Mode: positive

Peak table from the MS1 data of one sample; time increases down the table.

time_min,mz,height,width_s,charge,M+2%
9.50,154.995,1.9e1,4,-,-
9.50,144.992,5.1e0,4,-,-
9.50,329.016,5.1e0,3,-,-
9.51,102.510,4.1e0,4,-,-
9.52,114.974,1.0e1,14,-,-
9.52,145.925,9.1e0,12,-,-
9.52,274.857,5.1e0,4,-,-
9.53,143.962,1.9e1,4,-,-
9.54,102.010,7.1e0,5,-,-
9.54,147.971,5.1e0,4,-,-
9.55,100.013,9.1e0,6,-,-
9.56,109.524,3.0e0,5,-,-
9.58,303.886,1.5e1,3,-,-
9.58,159.973,1.3e1,5,-,-
9.58,178.988,3.0e0,5,-,-
9.59,143.039,4.4e0,4,-,-
9.60,259.891,7.1e0,3,-,-
9.60,274.854,6.1e0,4,-,-
9.60,129.956,3.0e0,3,-,-
9.61,275.196,8.1e0,3,-,-
9.61,117.932,8.1e0,4,-,-
9.62,115.966,2.2e1,9,-,-
9.62,102.134,3.0e0,4,-,-
9.63,102.031,6.9e0,5,-,-
9.64,169.984,1.7e1,5,-,-
9.64,139.015,5.1e0,5,-,-
9.66,158.002,1.7e1,3,-,-
9.67,159.967,1.6e1,6,-,-
9.67,144.977,5.1e0,7,-,-
9.68,100.509,3.1e1,12,-,-
9.68,154.987,2.2e1,6,-,-
9.68,111.520,1.7e1,14,-,-
9.68,100.012,7.1e0,6,-,-
9.69,182.190,3.0e0,4,-,-
9.70,170.094,3.0e0,5,-,-
9.71,139.989,2.9e1,17,-,-
9.71,157.998,1.3e1,4,-,-
9.72,114.972,9.1e0,4,-,-
9.72,275.197,8.1e0,2,-,-
9.72,169.980,1.6e1,7,-,-
